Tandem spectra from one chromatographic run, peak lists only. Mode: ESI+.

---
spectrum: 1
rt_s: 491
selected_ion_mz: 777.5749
mass: [777.5640, 776.0259, 775.6595, 775.5355, 772.5253, 709.1718, 668.3698, 664.4532, 663.4477, 641.4568, 607.3867, 552.3367, 551.3309, 547.9997, 538.4041, 496.2521, 495.2650, 475.3136, 473.3239, 445.7725, 444.2987, 439.1785, 408.2673, 402.3051, 384.1333, 383.1548, 316.1173, 314.1916, 282.0942, 255.2185, 236.9831, 133.0784, 119.0867, 119.0584, 114.0927, 99.0768]
RelativeIntensity: [100, 9, 6, 6, 7, 6, 6, 8, 9, 6, 21, 15, 9, 6, 6, 10, 12, 7, 7, 7, 8, 7, 6, 7, 6, 7, 8, 6, 6, 14, 6, 6, 7, 6, 11, 7]

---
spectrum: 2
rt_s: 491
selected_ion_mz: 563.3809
mass: [561.3985, 561.3517, 560.5295, 560.3672, 515.3276, 510.2886, 509.8166, 496.2906, 471.1267, 455.2820, 433.2589, 432.1617, 406.1868, 400.9170, 359.1558, 329.2055, 318.2228, 307.1823, 299.1872, 287.1275, 283.2621, 258.1195, 240.9429, 226.9463, 213.1079, 203.1647, 165.1632, 129.9219]
RelativeIntensity: [100, 94, 41, 62, 36, 44, 40, 43, 38, 42, 40, 24, 26, 40, 33, 44, 28, 37, 33, 34, 41, 36, 43, 34, 45, 52, 42, 35]

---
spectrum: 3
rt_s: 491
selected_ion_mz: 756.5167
mass: [754.5249, 754.4265, 749.9830, 747.6302, 695.4578, 693.4332, 692.8831, 687.4443, 687.4066, 686.4329, 685.4279, 649.4158, 619.3593, 613.4147, 607.3845, 601.3920, 598.9150, 574.0017, 524.8369, 497.2710, 439.2035, 407.8170, 364.2205, 359.2086, 350.0000, 285.0100, 252.8766, 214.9627, 98.9243, 97.0663, 95.0668, 94.0653, 84.0566, 58.0575]
RelativeIntensity: [33, 29, 21, 31, 23, 19, 20, 40, 32, 33, 100, 24, 22, 25, 19, 20, 24, 29, 21, 24, 20, 23, 20, 19, 22, 23, 43, 23, 20, 21, 27, 85, 28, 25]

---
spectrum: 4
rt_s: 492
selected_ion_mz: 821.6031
mass: [821.5945, 818.8958, 818.5560, 817.7115, 816.8807, 802.6927, 686.4467, 685.4344, 685.2811, 670.9606, 649.4361, 646.4166, 628.7516, 616.2574, 612.4194, 607.2683, 525.3522, 496.3261, 385.2985, 362.6875, 311.1193, 296.1139, 284.8958, 265.9646, 241.1530, 163.1214, 162.1065, 161.1058, 160.1122, 158.0970, 158.0412, 157.1192, 157.0793, 117.0516, 95.0745, 95.0319]
RelativeIntensity: [52, 18, 29, 19, 29, 26, 23, 96, 20, 23, 23, 21, 22, 24, 18, 26, 19, 23, 17, 20, 30, 17, 20, 22, 22, 18, 17, 52, 22, 100, 23, 22, 22, 19, 19, 25]

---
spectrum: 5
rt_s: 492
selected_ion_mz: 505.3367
mass: [505.3308, 503.6694, 503.3970, 503.3365, 503.2697, 503.1603, 502.8568, 502.3392, 483.2658, 457.2930, 435.2166, 422.4684, 421.2257, 399.2171, 389.2820, 371.1589, 370.1396, 355.1461, 346.7865, 341.1534, 331.1984, 320.8129, 313.8248, 303.1421, 287.1477, 283.8083, 258.1898, 253.8809, 252.8829, 229.8555, 200.8592, 185.8830, 184.8938, 175.0921, 129.9900, 110.9614]
RelativeIntensity: [100, 12, 16, 20, 15, 17, 13, 13, 15, 17, 14, 20, 18, 17, 16, 14, 14, 14, 14, 13, 15, 15, 13, 18, 14, 19, 17, 15, 21, 18, 21, 18, 20, 21, 16, 16]

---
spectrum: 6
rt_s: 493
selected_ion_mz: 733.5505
mass: [733.5402, 731.1424, 730.4661, 730.1605, 728.3975, 707.1484, 690.4332, 688.4107, 681.4412, 665.5580, 648.4169, 634.4138, 632.2900, 622.3944, 614.7562, 610.2786, 608.7553, 583.3764, 551.3203, 524.8687, 495.3908, 473.3195, 452.1405, 440.2134, 420.8295, 406.2068, 285.8910, 283.1381, 263.1385, 243.9396, 216.9165, 198.0594, 185.0291, 177.1153, 139.0752, 106.9477]
RelativeIntensity: [100, 9, 5, 5, 4, 4, 4, 4, 6, 4, 6, 4, 4, 5, 4, 4, 4, 5, 4, 6, 4, 4, 4, 5, 6, 5, 5, 4, 5, 5, 4, 4, 4, 4, 5, 4]

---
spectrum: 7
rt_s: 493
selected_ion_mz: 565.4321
mass: [563.4387, 563.3768, 562.7558, 562.3715, 546.4678, 523.0736, 497.1955, 493.2756, 489.2919, 472.1857, 463.2883, 461.2898, 429.2718, 397.2232, 390.2683, 370.2162, 357.1368, 331.1983, 304.0403, 252.8734, 250.1713, 247.0550, 227.1147, 215.1203, 188.1448, 170.8541, 166.1700, 161.9889, 158.9622, 56.0833]
RelativeIntensity: [10, 100, 10, 15, 10, 15, 17, 8, 10, 10, 9, 9, 11, 15, 13, 9, 9, 13, 8, 11, 12, 15, 9, 10, 11, 12, 12, 15, 18, 11]

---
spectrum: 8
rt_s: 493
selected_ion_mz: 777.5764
mass: [774.5349, 773.5489, 770.5901, 738.4881, 733.0245, 667.5261, 663.4852, 646.3862, 583.3572, 545.4865, 541.6860, 495.2597, 495.0896, 494.3105, 445.3103, 442.3207, 428.7672, 415.2259, 371.2355, 355.7240, 310.0984, 301.1942, 284.2813, 269.1282, 265.9581, 224.0565, 212.1443, 186.1164, 175.1237, 170.0045, 152.1102, 120.0617, 118.1243, 118.0853, 115.0789, 114.0912]
RelativeIntensity: [32, 34, 40, 29, 37, 32, 33, 31, 29, 38, 29, 100, 39, 36, 34, 34, 29, 29, 29, 31, 32, 35, 38, 34, 38, 40, 28, 39, 64, 28, 29, 40, 32, 34, 32, 31]

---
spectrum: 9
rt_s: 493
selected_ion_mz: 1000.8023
mass: [665.4556, 664.4577, 663.4531, 609.3943, 608.3896, 607.3873, 607.3074, 605.5430, 595.8598, 553.3304, 552.3237, 551.3253, 545.5190, 521.6589, 497.2773, 497.2643, 496.2685, 495.7320, 495.2636, 494.9524, 493.8914, 441.2086, 440.2076, 439.4329, 439.2001, 401.8780, 383.1332, 374.2559, 355.0598, 342.2693, 340.3011, 335.2357, 314.8269, 246.7829, 135.1205, 115.0725]
RelativeIntensity: [13, 56, 81, 8, 26, 70, 4, 4, 4, 16, 30, 100, 4, 4, 8, 6, 21, 4, 90, 3, 4, 4, 14, 4, 31, 3, 7, 4, 4, 6, 6, 5, 3, 4, 4, 4]

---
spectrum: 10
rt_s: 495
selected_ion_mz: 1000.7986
mass: [665.5272, 665.4575, 664.4487, 663.4519, 663.3125, 629.3804, 610.4220, 609.3929, 608.3901, 607.3904, 606.6013, 553.3328, 552.3264, 551.3250, 503.5755, 497.2646, 496.2650, 495.2623, 493.9255, 442.3416, 440.2045, 439.2028, 439.1354, 426.6597, 408.2954, 383.1370, 364.1913, 338.3459, 338.2626, 305.8267, 301.0664, 298.2480, 225.0467, 216.1286, 209.0307, 171.8859]
RelativeIntensity: [3, 11, 21, 61, 2, 2, 3, 8, 46, 70, 2, 6, 22, 69, 2, 3, 29, 100, 2, 2, 8, 26, 3, 2, 3, 6, 2, 5, 2, 3, 2, 2, 2, 2, 3, 3]

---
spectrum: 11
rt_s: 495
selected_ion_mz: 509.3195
mass: [507.3582, 507.3227, 506.8055, 506.3452, 506.3393, 506.3203, 504.3262, 476.8943, 475.2788, 439.2034, 437.3409, 437.2534, 426.7994, 422.2188, 421.2419, 383.2267, 373.7170, 370.8099, 360.3260, 352.9889, 318.9795, 318.7831, 316.8077, 287.1139, 262.8479, 259.2559, 184.8911, 178.9903, 175.0289, 172.8606, 171.1537, 171.0701, 169.0120, 139.9615, 109.0991, 106.0665]
RelativeIntensity: [28, 100, 44, 43, 31, 45, 42, 29, 28, 26, 30, 28, 31, 43, 33, 27, 67, 23, 23, 34, 36, 33, 41, 38, 35, 36, 31, 35, 35, 34, 42, 43, 44, 61, 47, 34]

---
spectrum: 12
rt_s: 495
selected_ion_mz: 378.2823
mass: [378.2866, 340.9255, 290.1810, 282.2279, 278.1234, 273.1635, 263.1384, 261.1308, 253.1393, 250.1248, 236.1075, 220.0851, 209.1170, 202.1248, 184.1152, 177.1277, 176.1165, 171.1248, 163.1040, 162.0994, 149.0904, 147.0737, 144.0746, 133.0991, 133.0761, 129.1065, 125.8749, 121.0670, 119.8938, 117.0701, 116.0548, 115.0767, 115.0520, 109.8446, 108.9432, 92.0577]
RelativeIntensity: [68, 23, 27, 28, 20, 27, 24, 22, 25, 23, 25, 38, 23, 22, 51, 27, 30, 42, 28, 28, 29, 26, 24, 23, 32, 32, 22, 23, 25, 100, 33, 25, 67, 30, 34, 30]

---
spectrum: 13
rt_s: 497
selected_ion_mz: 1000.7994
mass: [998.7358, 939.5871, 677.4930, 665.4400, 664.4540, 663.4515, 609.4120, 609.3618, 608.3969, 607.3930, 580.6923, 577.6363, 552.3242, 551.3232, 496.2679, 496.1487, 495.2683, 494.4655, 471.8225, 453.1272, 439.2038, 405.8459, 399.0262, 398.3188, 383.1410, 374.1058, 355.0636, 343.9789, 294.2434, 282.9562, 265.9543, 249.8094, 223.0626, 197.9726, 167.0512, 129.9900]
RelativeIntensity: [14, 16, 15, 16, 23, 55, 18, 18, 22, 100, 15, 14, 19, 60, 38, 14, 100, 16, 14, 15, 17, 21, 18, 17, 13, 15, 21, 16, 15, 15, 16, 16, 16, 20, 14, 14]

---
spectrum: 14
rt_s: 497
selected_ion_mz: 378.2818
mass: [378.2776, 361.2675, 323.2345, 314.1881, 303.0763, 294.3253, 292.1701, 275.1226, 260.1348, 235.1124, 221.0991, 220.0940, 217.0983, 207.1215, 206.0430, 204.1304, 190.0827, 188.1039, 185.1131, 174.0954, 172.1078, 163.1054, 159.0737, 156.0831, 152.0808, 144.0832, 142.9989, 135.0858, 132.0793, 128.0728, 122.0941, 117.0675, 115.0536, 111.1418, 99.0372, 57.0699]
RelativeIntensity: [74, 28, 26, 24, 30, 25, 49, 25, 32, 53, 34, 31, 26, 25, 37, 24, 25, 25, 32, 28, 28, 25, 27, 29, 25, 29, 28, 33, 28, 30, 24, 100, 84, 37, 31, 29]

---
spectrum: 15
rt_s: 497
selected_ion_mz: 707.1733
mass: [707.1639, 705.5050, 703.5223, 702.2401, 682.0701, 663.4391, 661.4549, 644.3839, 632.0398, 615.3881, 612.8973, 612.4341, 607.3854, 565.4097, 503.8794, 501.3092, 495.2674, 467.3585, 440.2100, 439.2040, 397.8344, 383.1449, 383.1099, 356.0770, 355.0628, 342.0179, 282.0474, 232.1212, 215.1495, 180.0838, 158.9633, 152.1176, 151.0687, 129.9832, 121.8545, 117.0861]
RelativeIntensity: [100, 85, 38, 37, 45, 56, 55, 31, 31, 40, 37, 31, 36, 55, 31, 32, 54, 37, 36, 61, 42, 32, 32, 34, 40, 34, 32, 36, 30, 33, 37, 43, 33, 44, 55, 44]

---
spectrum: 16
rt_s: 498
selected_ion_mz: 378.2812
mass: [376.3615, 363.2604, 361.2640, 360.1677, 320.1967, 316.2096, 305.1834, 295.0875, 292.1685, 287.0299, 258.2092, 252.1430, 245.9209, 220.1059, 214.1146, 210.1172, 205.1670, 191.9038, 187.9266, 185.0970, 185.0131, 184.8903, 177.1208, 176.1051, 172.1120, 161.1005, 160.1098, 145.8310, 132.0788, 130.0627, 128.9529, 120.0793, 117.0693, 116.0568, 115.0524, 93.9601]
RelativeIntensity: [18, 17, 14, 13, 17, 17, 17, 12, 27, 14, 15, 18, 19, 14, 19, 18, 16, 13, 12, 15, 14, 15, 18, 15, 20, 17, 18, 17, 16, 15, 18, 16, 100, 18, 64, 12]

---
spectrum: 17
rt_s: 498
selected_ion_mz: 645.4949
mass: [645.4894, 643.3995, 642.4407, 630.1403, 625.7413, 613.9971, 608.5300, 608.3742, 606.3870, 603.4001, 562.4211, 553.3948, 529.6817, 501.3052, 437.1793, 405.9424, 394.3251, 338.3655, 320.8595, 318.1698, 289.1853, 259.0575, 240.9549, 216.9724, 198.0232, 197.9672, 197.1447, 186.1301, 180.9477, 167.1311, 148.9602, 133.9847]
RelativeIntensity: [100, 11, 14, 12, 12, 9, 9, 10, 14, 11, 10, 8, 9, 9, 9, 9, 8, 13, 9, 9, 9, 23, 20, 9, 11, 11, 11, 11, 11, 9, 13, 13]

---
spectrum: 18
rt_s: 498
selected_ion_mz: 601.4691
mass: [601.4631, 599.5598, 598.3554, 591.5925, 588.5949, 522.8238, 521.8322, 516.3180, 498.7238, 498.4260, 483.2443, 474.4422, 455.3588, 453.9499, 445.3653, 442.5388, 431.3928, 416.3261, 365.2281, 352.8097, 341.1206, 336.0154, 328.1666, 267.1639, 247.0021, 240.9739, 213.2504, 212.1648, 176.0470, 172.0453, 151.0542, 149.1278, 145.1755, 129.9894, 117.0991, 90.9801]
RelativeIntensity: [100, 6, 6, 6, 8, 8, 6, 9, 6, 8, 6, 8, 8, 8, 6, 8, 7, 6, 6, 7, 6, 7, 6, 7, 6, 7, 6, 8, 9, 7, 6, 6, 7, 9, 10, 7]

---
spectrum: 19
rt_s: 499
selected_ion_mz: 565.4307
mass: [565.4247, 563.3748, 562.7087, 562.3735, 538.3975, 527.3021, 525.3093, 522.6551, 518.1646, 516.8469, 429.4889, 423.2011, 400.2797, 399.2052, 397.1440, 371.4274, 369.2097, 347.7805, 345.1945, 338.3250, 335.1839, 327.2080, 321.9797, 283.2655, 273.1669, 253.0602, 249.0205, 240.0354, 231.1126, 225.1931, 210.0392, 185.8911, 184.8820, 183.1012, 172.9340, 109.0970]
RelativeIntensity: [52, 100, 12, 11, 10, 9, 17, 17, 12, 11, 9, 13, 10, 10, 13, 10, 10, 10, 11, 9, 9, 11, 9, 9, 10, 12, 12, 10, 12, 10, 13, 8, 12, 12, 17, 12]

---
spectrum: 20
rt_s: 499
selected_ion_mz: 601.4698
mass: [599.8848, 599.4412, 599.4071, 599.3730, 598.9540, 598.5272, 597.8050, 558.7309, 544.3948, 543.3922, 537.4096, 432.2528, 409.9743, 402.8442, 398.8991, 392.2093, 356.9113, 332.2207, 329.2417, 315.3075, 293.8271, 284.1908, 272.1809, 255.2369, 226.9558, 183.9883, 175.1264, 171.0598, 161.0732, 159.9687, 158.9633, 158.0087, 144.0768, 133.9893, 115.1173, 108.9682]
RelativeIntensity: [100, 60, 93, 96, 67, 73, 55, 49, 82, 71, 60, 82, 64, 91, 71, 80, 49, 60, 58, 55, 49, 82, 80, 75, 75, 80, 55, 87, 84, 64, 67, 73, 91, 56, 85, 78]

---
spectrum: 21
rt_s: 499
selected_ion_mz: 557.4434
mass: [557.4363, 555.4518, 555.3956, 555.3493, 555.1517, 554.8773, 554.3795, 553.8581, 541.2739, 540.3112, 537.3035, 509.2955, 487.3260, 466.7048, 421.1767, 400.9171, 397.2431, 340.0515, 325.1769, 289.2901, 288.9077, 260.0096, 237.1456, 236.9858, 222.1866, 206.0488, 191.0609, 185.8939, 139.0917, 133.0991, 117.0904]
RelativeIntensity: [100, 6, 8, 14, 8, 11, 12, 9, 6, 6, 6, 8, 6, 7, 7, 7, 6, 8, 6, 6, 7, 10, 6, 7, 10, 9, 6, 11, 8, 11, 12]

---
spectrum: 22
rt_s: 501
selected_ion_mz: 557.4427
mass: [555.8502, 555.4355, 554.8792, 554.3721, 498.2520, 493.2443, 491.3145, 381.3507, 372.2484, 365.0487, 359.2838, 356.3659, 340.1980, 331.1546, 307.8521, 285.8134, 284.8082, 265.9612, 260.9763, 260.0928, 252.8669, 224.0951, 216.9163, 215.9822, 181.0840, 158.9707, 151.0270, 148.9818, 144.9691, 136.9520, 129.9899, 104.9980]
RelativeIntensity: [71, 58, 91, 62, 80, 65, 51, 68, 54, 65, 57, 71, 54, 66, 66, 57, 72, 63, 52, 62, 49, 49, 100, 49, 74, 48, 77, 69, 57, 52, 52, 91]

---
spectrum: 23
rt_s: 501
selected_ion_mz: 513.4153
mass: [511.3730, 511.2013, 483.1210, 469.3697, 438.3610, 413.0304, 408.7980, 394.2375, 385.1888, 380.1662, 376.2837, 360.3145, 360.0803, 357.1404, 357.0877, 354.3249, 330.1087, 318.7795, 318.2013, 296.8059, 286.2039, 262.8445, 245.7957, 243.9488, 239.1664, 184.8842, 158.9657, 151.0784, 113.9053, 103.0524, 72.0923]
RelativeIntensity: [25, 18, 25, 18, 21, 29, 23, 27, 23, 21, 38, 26, 16, 18, 25, 35, 30, 100, 25, 23, 24, 25, 35, 32, 22, 25, 34, 35, 31, 25, 23]

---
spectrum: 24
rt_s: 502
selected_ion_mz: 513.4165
mass: [513.4113, 511.8405, 511.3563, 511.3294, 490.7808, 445.1924, 442.2785, 429.3083, 427.9843, 424.7909, 414.9580, 381.7862, 373.2321, 363.7835, 347.1681, 345.2016, 343.7979, 338.8264, 334.2041, 333.7712, 318.7852, 317.3001, 306.2026, 305.7987, 304.1963, 293.8746, 280.8551, 262.8639, 238.1302, 226.9466, 187.0760, 184.9018, 174.1320, 162.9046, 128.9527, 122.0962]
RelativeIntensity: [100, 21, 16, 19, 22, 16, 18, 14, 18, 17, 17, 14, 21, 16, 18, 17, 14, 20, 17, 15, 20, 16, 16, 18, 17, 20, 21, 15, 16, 31, 14, 16, 20, 18, 16, 14]

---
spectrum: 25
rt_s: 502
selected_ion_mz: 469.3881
mass: [469.3846, 467.8101, 456.1442, 414.7189, 410.2601, 407.7846, 393.2068, 364.2810, 328.3103, 313.2572, 304.1928, 295.8192, 290.9306, 280.3050, 279.0269, 274.7908, 265.9547, 248.1260, 241.0910, 232.8919, 228.2047, 227.1926, 217.1011, 210.0592, 199.1055, 184.8846, 155.9562, 147.0977, 129.9899, 90.9800]
RelativeIntensity: [100, 17, 18, 13, 23, 13, 17, 12, 14, 15, 12, 18, 18, 14, 17, 16, 15, 20, 16, 17, 18, 15, 17, 21, 19, 22, 19, 15, 17, 14]

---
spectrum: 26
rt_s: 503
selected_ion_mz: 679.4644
mass: [679.4581, 677.5754, 677.4389, 676.4102, 661.4407, 607.3854, 569.4231, 551.3170, 544.3943, 535.5421, 503.3252, 450.3053, 439.2657, 439.2014, 417.2154, 417.0487, 416.9268, 373.2321, 339.3432, 285.0064, 258.1865, 256.9088, 227.2015, 219.1705, 216.9193, 208.8896, 184.8824, 179.1367, 158.9682, 153.1256, 147.1171, 129.9875, 128.1087, 121.1121, 107.9710, 97.0996]
RelativeIntensity: [100, 8, 43, 13, 9, 8, 11, 9, 10, 12, 9, 9, 9, 9, 11, 11, 10, 9, 12, 9, 9, 10, 10, 8, 10, 9, 12, 9, 12, 10, 12, 9, 11, 13, 8, 13]

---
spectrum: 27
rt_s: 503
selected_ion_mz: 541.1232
mass: [539.3513, 538.9787, 538.7980, 538.5029, 538.4105, 537.3672, 531.3171, 524.3377, 510.4857, 502.4946, 469.2746, 424.3477, 421.2332, 356.3206, 341.1309, 340.2052, 324.3873, 306.2302, 299.0629, 295.1142, 284.0662, 283.2684, 283.0440, 282.7226, 256.2678, 255.1538, 247.2362, 203.1412, 201.1580, 168.0557, 167.0561, 149.0595, 147.0759, 130.0080, 129.9853, 124.0877]
RelativeIntensity: [92, 86, 98, 74, 68, 66, 90, 78, 82, 78, 74, 84, 76, 78, 78, 70, 100, 70, 72, 80, 74, 96, 76, 94, 86, 90, 86, 82, 84, 82, 78, 88, 94, 66, 98, 82]

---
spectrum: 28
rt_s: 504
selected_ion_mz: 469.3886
mass: [469.3837, 467.3004, 466.5120, 461.3618, 440.1837, 423.3519, 410.3083, 380.2164, 355.3107, 351.9459, 329.2051, 326.1211, 294.2054, 291.0866, 285.9849, 281.8899, 276.1649, 262.1511, 261.1176, 254.8519, 244.7762, 228.9026, 224.9002, 221.1135, 218.9171, 217.0481, 206.0399, 197.9864, 167.0818, 130.0125, 129.9853, 122.0983]
RelativeIntensity: [100, 19, 25, 18, 17, 17, 12, 16, 12, 16, 15, 17, 22, 16, 11, 22, 13, 14, 9, 14, 16, 26, 19, 27, 8, 16, 22, 14, 23, 18, 17, 19]

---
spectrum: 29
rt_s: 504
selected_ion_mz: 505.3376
mass: [505.3305, 503.3829, 503.3183, 503.2968, 502.3467, 499.2696, 471.3335, 469.1366, 463.0135, 444.1387, 425.1435, 418.2199, 410.6671, 403.4031, 398.2150, 360.2462, 333.1858, 321.9221, 318.6664, 299.1386, 289.9603, 286.2307, 266.1656, 230.1178, 219.1174, 205.1010, 187.9153, 187.0950, 184.8909, 182.9043, 158.0910, 149.1324, 134.0997, 95.0822]
RelativeIntensity: [100, 10, 15, 24, 17, 14, 19, 10, 24, 26, 11, 17, 16, 17, 17, 23, 17, 12, 29, 21, 16, 20, 16, 23, 19, 11, 11, 15, 26, 17, 24, 17, 22, 40]

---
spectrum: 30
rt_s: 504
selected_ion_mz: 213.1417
mass: [211.0757, 199.1217, 198.1097, 197.1059, 187.1222, 184.0985, 183.0907, 181.0865, 180.1022, 171.0953, 170.0936, 169.0816, 167.0715, 162.0723, 160.0717, 159.1061, 159.0635, 156.0801, 155.0551, 152.0634, 144.0789, 142.0625, 136.0706, 128.0591, 120.0768, 91.8610]
RelativeIntensity: [17, 26, 22, 20, 14, 21, 100, 21, 20, 70, 18, 20, 11, 16, 18, 18, 22, 24, 17, 25, 25, 14, 19, 18, 18, 21]

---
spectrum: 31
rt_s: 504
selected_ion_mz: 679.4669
mass: [677.9429, 677.4861, 677.4184, 676.6945, 676.3640, 675.4588, 674.8887, 551.3280, 500.0838, 496.3165, 495.2645, 458.2889, 441.2073, 429.2820, 421.2332, 415.7447, 405.8092, 377.2261, 371.1737, 352.8052, 350.3160, 330.7525, 297.2894, 282.2275, 268.2739, 262.8863, 261.1080, 252.8604, 189.0822, 180.9393, 158.9706, 154.0530, 129.9853, 125.0944, 107.0855, 100.1374]
RelativeIntensity: [42, 92, 52, 51, 37, 38, 37, 38, 42, 48, 100, 39, 36, 39, 36, 57, 37, 36, 36, 38, 38, 38, 38, 47, 38, 49, 45, 38, 39, 50, 59, 47, 36, 42, 38, 45]

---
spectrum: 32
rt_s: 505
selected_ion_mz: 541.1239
mass: [538.3970, 536.2704, 535.9110, 527.1237, 520.6048, 516.3492, 511.3502, 496.4236, 495.7941, 450.3690, 440.8944, 411.2406, 408.7822, 395.9073, 372.0106, 352.3236, 347.9809, 340.3194, 302.0601, 301.0560, 299.0461, 298.3477, 283.2822, 267.0206, 261.1598, 253.1995, 226.0212, 183.0823, 178.0251, 175.8567, 174.0140, 168.0534, 151.0443, 150.0503, 129.9859, 122.0919]
RelativeIntensity: [66, 89, 61, 56, 78, 91, 80, 64, 80, 59, 67, 69, 56, 64, 64, 59, 66, 62, 59, 70, 100, 80, 62, 61, 87, 69, 58, 58, 62, 73, 62, 66, 77, 64, 61, 67]

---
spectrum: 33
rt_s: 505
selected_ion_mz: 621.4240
mass: [619.5624, 619.4745, 619.4061, 619.3414, 618.4808, 618.3959, 487.3171, 485.3112, 481.1809, 454.6876, 454.2845, 416.9596, 384.7946, 377.0913, 364.8133, 362.2252, 341.3630, 340.3672, 332.8884, 312.0081, 311.2975, 310.1475, 291.2670, 273.1602, 254.0934, 242.9459, 240.9497, 240.0230, 226.9528, 224.9393, 214.0969, 200.9494, 197.9446, 183.1254, 165.1606, 145.9607]
RelativeIntensity: [32, 22, 100, 33, 30, 25, 32, 25, 25, 22, 21, 22, 22, 25, 23, 23, 20, 26, 24, 23, 21, 28, 29, 32, 20, 33, 22, 27, 36, 21, 28, 27, 31, 28, 25, 20]

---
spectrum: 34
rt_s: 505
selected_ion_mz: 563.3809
mass: [563.3727, 561.8354, 561.5300, 561.3939, 560.4049, 560.3654, 548.3352, 537.3726, 525.4206, 524.3308, 509.2954, 509.1606, 504.2681, 486.0394, 449.2841, 443.2672, 440.3221, 391.2519, 389.2034, 310.2939, 309.3243, 283.2755, 282.2776, 281.2958, 242.8528, 238.2440, 226.9600, 226.9402, 224.8796, 189.1673, 184.8911, 158.9638, 155.0726, 140.9853, 133.9869, 101.0879]
RelativeIntensity: [100, 12, 11, 57, 11, 12, 14, 12, 12, 11, 11, 11, 10, 10, 10, 13, 14, 17, 16, 14, 12, 11, 15, 12, 11, 15, 19, 14, 12, 12, 12, 12, 15, 13, 12, 14]

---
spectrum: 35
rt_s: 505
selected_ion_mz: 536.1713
mass: [534.4790, 533.8166, 421.2216, 381.7747, 369.2211, 344.9817, 340.3157, 326.9554, 325.7945, 319.7905, 318.7896, 300.0631, 299.0577, 289.3205, 283.0379, 282.0741, 282.0484, 281.0514, 275.9933, 271.2097, 265.0170, 256.2586, 228.9903, 227.0517, 226.0322, 225.0395, 216.8080, 207.0287, 206.1144, 200.8592, 186.0920, 157.0094, 147.0654, 140.9594, 136.1056, 135.1159]
RelativeIntensity: [18, 22, 19, 19, 18, 19, 17, 18, 23, 18, 19, 40, 100, 21, 31, 18, 41, 98, 21, 17, 31, 20, 24, 21, 17, 29, 19, 24, 18, 21, 25, 17, 33, 17, 17, 17]

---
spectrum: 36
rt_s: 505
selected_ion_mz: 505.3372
mass: [503.3114, 502.4641, 502.3971, 502.3545, 502.3168, 492.5023, 486.1447, 441.2874, 438.7656, 422.8121, 420.2662, 410.1717, 404.2155, 397.2668, 388.2381, 371.1550, 366.1945, 331.2164, 323.2166, 316.0571, 315.1166, 304.2659, 299.1906, 287.1511, 270.0670, 246.0924, 243.0452, 200.0983, 186.1055, 184.8911, 173.1041, 171.0728, 163.0673, 135.0766, 123.1167, 108.0807]
RelativeIntensity: [67, 54, 52, 52, 56, 74, 59, 62, 79, 71, 59, 79, 54, 72, 59, 71, 74, 71, 51, 62, 100, 74, 72, 54, 62, 64, 54, 71, 57, 74, 71, 74, 72, 54, 54, 59]

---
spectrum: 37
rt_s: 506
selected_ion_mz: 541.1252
mass: [541.1182, 539.3178, 539.2069, 538.3596, 521.2917, 481.2528, 472.3683, 416.0342, 383.7926, 347.9816, 328.9601, 303.0524, 302.0762, 300.0628, 292.8901, 284.0365, 283.0504, 281.0471, 268.9598, 261.1892, 252.8802, 227.1511, 227.0358, 225.0352, 224.8845, 214.1672, 212.1244, 209.0167, 200.1521, 158.9661, 149.0599, 148.0556, 142.9397, 120.0750, 95.0844, 88.9433]
RelativeIntensity: [100, 10, 12, 11, 10, 15, 10, 11, 13, 10, 12, 11, 10, 10, 10, 12, 14, 21, 10, 11, 11, 10, 11, 14, 11, 10, 12, 11, 10, 12, 10, 14, 12, 10, 10, 10]

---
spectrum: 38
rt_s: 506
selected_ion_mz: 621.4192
mass: [621.4158, 619.4422, 619.3950, 618.4768, 618.4396, 614.2048, 583.3871, 555.5278, 513.2523, 505.8212, 491.3951, 469.2028, 456.2559, 455.1342, 417.8346, 413.1568, 410.1765, 340.3560, 338.2340, 321.7232, 315.1490, 311.2897, 291.8929, 277.2849, 253.0638, 250.1340, 240.9555, 218.1675, 216.9257, 199.0695, 197.9702, 184.8860, 163.1133, 151.9706, 107.9651, 92.0732]
RelativeIntensity: [100, 23, 26, 12, 15, 11, 12, 11, 13, 13, 16, 13, 14, 15, 11, 12, 15, 33, 11, 14, 11, 24, 17, 12, 16, 13, 14, 13, 18, 13, 14, 14, 12, 13, 20, 18]

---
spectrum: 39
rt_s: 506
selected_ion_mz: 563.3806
mass: [563.3738, 561.4450, 561.3936, 561.3604, 561.3131, 560.4975, 517.6943, 485.2815, 474.3690, 461.2821, 418.3474, 409.1412, 401.8827, 400.2445, 389.2356, 374.6533, 338.7614, 331.2098, 327.8100, 325.1703, 321.7874, 313.1946, 309.8888, 282.7436, 282.2819, 252.8548, 243.0922, 240.9649, 207.8673, 200.0648, 191.8985, 185.8562, 169.1521, 158.9611, 122.0174, 119.0847]
RelativeIntensity: [100, 11, 37, 34, 12, 11, 12, 11, 12, 12, 18, 13, 11, 15, 12, 13, 10, 15, 13, 12, 10, 11, 12, 14, 14, 11, 10, 10, 11, 12, 15, 18, 13, 24, 14, 11]

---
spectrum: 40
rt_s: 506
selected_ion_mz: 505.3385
mass: [505.3354, 503.4068, 503.3291, 502.4873, 502.3756, 489.3148, 484.7774, 465.1804, 441.2422, 438.3246, 379.9498, 373.1370, 359.7829, 347.1689, 326.1508, 315.1949, 287.1482, 284.3154, 282.1482, 252.8707, 246.0742, 239.0932, 227.1241, 216.9169, 194.0773, 185.8915, 185.1134, 176.1026, 166.0600, 165.9600, 161.0507, 152.0688, 129.9812, 123.1147, 118.0855, 107.9630]
RelativeIntensity: [100, 23, 20, 30, 17, 20, 21, 19, 26, 14, 16, 18, 18, 17, 22, 14, 17, 25, 23, 21, 20, 18, 26, 21, 14, 19, 27, 21, 22, 22, 18, 28, 32, 22, 19, 24]

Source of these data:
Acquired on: maXis
Preparation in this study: Stock compounds (10 mM DMSO) pooled per row into methanol, diluted to 10 µM; Kinetex C18 column, 7 min water-acetonitrile gradient with 0.1% formic acid; Bruker maXis qTOF, positive ESI, data-dependent MS/MS.
Sample: run type: standard; extract: methanol; dose: 10 µM
Study: NIH Pharmacologically Active Library
